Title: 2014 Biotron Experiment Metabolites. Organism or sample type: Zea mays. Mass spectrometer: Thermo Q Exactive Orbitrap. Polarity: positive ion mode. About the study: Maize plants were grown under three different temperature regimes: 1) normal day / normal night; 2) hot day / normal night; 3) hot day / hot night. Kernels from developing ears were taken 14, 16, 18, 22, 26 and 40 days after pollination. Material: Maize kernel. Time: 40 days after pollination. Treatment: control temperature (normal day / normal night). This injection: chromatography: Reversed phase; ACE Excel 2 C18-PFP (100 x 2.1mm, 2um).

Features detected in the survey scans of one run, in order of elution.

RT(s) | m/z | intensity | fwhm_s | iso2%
894 | 835.5344 | 4.6e5 | 110 | -
894 | 857.5177 | 3.8e5 | 122 | -
894 | 228.2323 | 1.8e5 | 7 | -
894 | 385.2924 | 1.5e5 | 5 | -
895 | 110.5222 | 5.6e5 | 12 | -
895 | 83.0810 | 1.7e5 | 2 | -
895 | 380.3368 | 1.2e5 | 5 | -
896 | 83.0694 | 1.6e5 | 16 | -
896 | 81.5211 | 1.3e5 | 4 | -
896 | 271.2272 | 1.7e5 | 5 | -
896 | 253.2160 | 1.4e5 | 5 | -
896 | 132.0355 | 9.7e4 | 8 | -
896 | 858.5192 | 1.9e5 | 76 | -
896 | 90.5073 | 1.1e5 | 3 | -
897 | 83.0529 | 1.6e5 | 2 | -
897 | 89.5072 | 5.4e5 | 4 | -
897 | 336.3264 | 8.2e4 | 7 | -
898 | 83.0811 | 1.7e5 | 4 | -
898 | 123.0492 | 1.0e5 | 5 | -
898 | 485.1125 | 8.0e4 | 5 | -
898 | 110.5222 | 5.4e5 | 2 | -
899 | 89.5073 | 5.0e5 | 6 | -
899 | 341.2662 | 2.1e5 | 5 | -
899 | 336.3107 | 1.9e5 | 5 | -
899 | 83.0416 | 1.6e5 | 1 | -
899 | 319.2839 | 1.2e5 | 4 | -
899 | 853.5660 | 1.1e5 | 53 | -
900 | 576.5073 | 3.8e5 | 116 | -
900 | 126.1030 | 9.3e4 | 115 | -
900 | 101.0605 | 7.1e4 | 2 | -
900 | 83.0807 | 1.6e5 | 3 | -
900 | 90.5073 | 1.1e5 | 4 | -
901 | 132.0355 | 8.9e4 | 8 | -
901 | 83.0814 | 1.8e5 | 3 | -
901 | 110.5191 | 1.2e5 | 85 | -
901 | 123.0492 | 8.9e4 | 16 | -
902 | 852.5615 | 2.3e5 | 91 | -
902 | 836.5389 | 2.2e5 | 106 | -
902 | 251.2372 | 7.4e4 | 7 | -
903 | 83.0528 | 1.6e5 | 9 | -
